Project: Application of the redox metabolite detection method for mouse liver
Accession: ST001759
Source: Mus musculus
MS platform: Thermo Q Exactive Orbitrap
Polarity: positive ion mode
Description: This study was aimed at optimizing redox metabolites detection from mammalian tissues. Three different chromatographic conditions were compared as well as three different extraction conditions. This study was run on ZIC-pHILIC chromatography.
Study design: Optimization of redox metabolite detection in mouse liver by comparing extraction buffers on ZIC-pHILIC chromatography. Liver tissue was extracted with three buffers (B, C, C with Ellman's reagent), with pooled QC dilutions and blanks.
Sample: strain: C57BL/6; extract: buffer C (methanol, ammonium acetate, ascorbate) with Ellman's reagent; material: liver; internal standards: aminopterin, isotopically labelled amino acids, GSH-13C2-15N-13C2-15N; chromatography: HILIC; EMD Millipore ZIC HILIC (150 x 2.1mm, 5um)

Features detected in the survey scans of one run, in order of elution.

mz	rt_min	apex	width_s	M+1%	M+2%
906.777	19.65	4.5e4	36	-	-
637.780	19.65	4.0e4	38	-	-
590.807	19.65	3.4e4	41	-	-
866.725	19.65	3.1e4	35	-	-
866.757	19.65	2.9e4	29	-	-
696.770	19.65	2.5e4	33	-	-
190.050	19.65	2.4e4	6	-	-
877.747	19.65	2.3e4	27	-	-
318.900	19.68	2.5e5	45	-	-
764.738	19.68	1.3e5	35	-	-
570.847	19.68	9.3e4	38	-	-
212.033	19.68	7.2e4	30	-	-
499.828	19.68	6.9e4	30	-	-
793.765	19.68	5.3e4	21	-	-
656.802	19.68	5.0e4	35	-	-
425.287	19.68	5.0e4	35	-	-
678.770	19.68	4.8e4	29	-	-
709.783	19.68	4.1e4	33	-	-
128.958	19.68	3.6e4	39	-	-
888.738	19.68	3.5e4	18	-	-
897.756	19.68	3.2e4	21	-	-
445.120	19.68	2.5e4	119	-	-
624.790	19.68	2.4e4	15	-	-
111.092	19.71	1.7e5	276	-	-
718.802	19.71	5.4e4	29	-	-
844.774	19.71	5.2e4	30	-	-
813.774	19.71	5.1e4	21	-	-
815.747	19.71	4.9e4	26	-	-
217.104	19.71	4.8e4	39	-	-
802.783	19.71	4.8e4	27	-	-
932.703	19.71	4.3e4	33	-	-
166.975	19.71	4.0e4	36	-	-
762.765	19.71	3.9e4	27	-	-
791.792	19.71	3.8e4	33	-	-
643.838	19.71	3.8e4	26	-	-
626.789	19.71	3.7e4	35	-	-
251.070	19.71	2.2e4	17	-	-
117.102	19.71	2.2e4	32	-	-
592.802	19.73	2.1e5	38	-	-
614.810	19.73	1.7e5	35	-	-
782.774	19.73	1.0e5	35	-	-
698.765	19.73	9.0e4	36	-	-
760.792	19.73	7.4e4	32	-	-
687.801	19.73	5.8e4	32	-	-
581.838	19.73	5.6e4	21	-	-
855.765	19.73	4.3e4	30	-	-
740.786	19.73	3.9e4	27	-	-
824.765	19.73	3.9e4	24	-	-
749.801	19.73	3.9e4	29	-	-
173.079	19.73	3.0e4	21	-	-
912.694	19.73	3.0e4	30	-	-
753.746	19.73	2.7e4	9	-	-
910.720	19.73	2.6e4	32	-	-
212.936	19.73	2.2e4	14	-	-
658.774	19.76	2.6e5	36	10	-
508.847	19.76	1.4e5	42	-	-
676.810	19.76	1.2e5	32	-	-
605.792	19.76	1.0e5	24	-	-
531.816	19.76	6.9e4	39	-	-
551.813	19.76	6.1e4	27	-	-
583.810	19.76	5.8e4	24	-	-
711.755	19.76	5.7e4	24	-	-
519.839	19.76	5.1e4	14	-	-
632.847	19.76	4.0e4	39	-	-
213.146	19.76	2.2e4	14	-	-
296.918	19.78	1.1e5	45	-	-
486.864	19.78	8.5e4	39	-	-
130.958	19.78	5.1e4	41	-	-
655.766	19.78	2.9e4	8	-	-
732.752	19.78	2.7e4	18	-	-
647.779	19.78	2.5e4	21	-	-
261.131	19.78	2.4e4	27	-	-
530.829	19.81	1.9e5	38	-	-
402.882	19.81	1.7e5	42	-	-
654.829	19.81	9.5e4	35	-	-
738.812	19.81	6.5e4	33	-	-
822.793	19.81	6.1e4	30	-	-
771.783	19.81	5.1e4	29	-	-
561.828	19.81	5.0e4	36	-	-
634.819	19.81	5.0e4	30	-	-
667.793	19.81	5.0e4	30	-	-
716.829	19.81	3.7e4	33	-	-
822.740	19.81	3.7e4	38	-	-
848.718	19.81	3.7e4	29	-	-
601.847	19.81	2.5e4	21	-	-
398.872	19.81	2.3e4	14	-	-
794.756	19.81	2.3e4	30	-	-
800.810	19.81	2.3e4	23	-	-
685.202	19.81	2.2e4	53	-	-
181.122	19.81	2.2e4	51	-	-
424.864	19.83	2.4e5	39	-	-
742.757	19.83	7.4e4	36	-	-
464.883	19.83	7.1e4	44	-	-
139.050	19.83	4.9e4	9	-	-
928.758	19.83	4.7e4	39	-	-
696.819	19.83	4.5e4	32	-	-
342.886	19.83	2.8e4	20	-	-
950.737	19.83	2.5e4	32	-	-
159.065	19.83	2.4e4	39	-	-
215.164	19.83	2.2e4	38	-	-
96.044	19.86	2.4e4	30	-	-
358.892	19.88	1.3e5	44	-	-
549.803	19.88	3.8e4	39	-	-
842.705	19.88	2.7e4	14	-	-
358.880	19.88	2.5e4	14	-	-
737.778	19.88	2.2e4	8	-	-
769.810	19.91	2.3e4	14	-	-
126.091	19.91	2.3e4	65	-	-
780.711	19.93	2.5e4	6	-	-
139.018	19.96	7.3e4	35	-	-
674.747	19.96	6.3e4	11	-	-
84.911	19.96	4.6e4	41	-	-
736.746	19.96	3.0e4	9	-	-
820.726	19.96	2.5e4	12	-	-
568.784	19.98	9.7e4	11	-	-
608.776	19.98	4.9e4	9	-	-
330.876	19.98	4.4e4	12	-	-
524.820	19.98	3.6e4	9	-	-
630.784	19.98	3.1e4	11	-	-
228.007	19.98	2.2e4	17	-	-
462.820	20.01	1.2e5	12	-	-
502.813	20.01	9.9e4	12	-	-
334.874	20.01	6.6e4	12	-	-
418.856	20.01	5.3e4	11	-	-
608.802	20.01	3.4e4	8	-	-
670.803	20.01	2.2e4	8	-	-
356.856	20.03	2.3e5	12	-	-
396.848	20.03	2.1e5	12	-	-
440.838	20.03	4.3e4	11	-	-
436.841	20.03	4.0e4	9	-	-
292.882	20.03	3.3e4	9	-	-
430.823	20.03	2.6e4	14	-	-
690.721	20.03	2.4e4	8	-	-
184.920	20.06	2.4e5	14	-	-
478.794	20.06	9.6e4	8	-	-
224.912	20.06	6.4e4	15	-	-
584.758	20.06	6.1e4	8	-	-
518.787	20.06	5.4e4	9	-	-
268.902	20.06	4.4e4	9	-	-
390.831	20.06	3.8e4	9	-	-
252.890	20.06	3.5e4	14	-	-
612.181	20.06	2.6e4	51	-	-
374.828	20.06	2.4e4	9	-	-
372.830	20.08	1.5e5	11	-	-
412.822	20.08	1.4e5	11	-	-
324.859	20.08	6.0e4	11	-	-
534.760	20.08	4.5e4	8	-	-
600.732	20.08	4.3e4	9	-	-
98.984	20.08	3.6e4	14	-	-
284.867	20.08	3.5e4	11	-	-
434.831	20.08	3.4e4	9	-	-
473.132	20.08	2.3e4	9	-	-
494.768	20.11	7.6e4	9	-	-
268.863	20.11	5.9e4	12	-	-
350.848	20.11	5.0e4	12	-	-
196.938	20.11	5.0e4	15	-	-
202.892	20.11	3.9e4	14	-	-
308.856	20.11	3.8e4	9	-	-
300.841	20.11	3.4e4	17	-	-
284.876	20.11	2.9e4	9	-	-
178.903	20.11	2.6e4	23	-	-
446.796	20.11	2.6e4	11	-	-
222.917	20.11	2.6e4	12	-	-
328.866	20.11	2.3e4	8	-	-
388.804	20.13	1.2e5	14	-	-
428.796	20.13	1.0e5	11	-	-
218.896	20.13	7.2e4	15	-	-
510.742	20.13	6.2e4	12	-	-
324.830	20.13	5.6e4	14	-	-
340.833	20.13	4.1e4	9	-	-
406.805	20.13	3.4e4	9	-	-
616.705	20.13	2.9e4	6	-	-
390.802	20.13	2.3e4	9	-	-
200.894	20.16	2.2e5	17	-	-
444.770	20.16	9.0e4	11	-	-
240.886	20.16	3.3e4	8	-	-
450.804	20.16	2.9e4	8	-	-
185.184	20.16	2.7e4	29	-	-
528.714	20.16	2.5e4	11	-	-
550.734	20.16	2.5e4	8	-	-
422.778	20.16	2.5e4	12	-	-
234.923	20.16	2.5e4	17	-	-
462.769	20.16	2.3e4	39	-	-
231.159	20.16	2.2e4	12	-	-
148.060	20.16	2.2e4	14	-	-
322.832	20.18	2.1e5	14	-	-
139.018	20.18	5.4e4	11	-	-
528.778	20.18	3.2e4	14	-	-
156.102	20.18	2.4e4	29	-	-
632.679	20.18	2.3e4	8	-	-
526.716	20.21	7.7e4	12	-	-
542.690	20.21	6.3e4	15	-	-
366.822	20.21	4.9e4	12	-	-
466.778	20.21	3.6e4	11	-	-
406.776	20.21	3.5e4	11	-	-
504.735	20.21	3.4e4	15	-	-
161.905	20.21	2.7e4	36	-	-
626.668	20.21	2.7e4	8	-	-
544.688	20.21	2.5e4	21	-	-
316.868	20.21	2.2e4	12	-	-
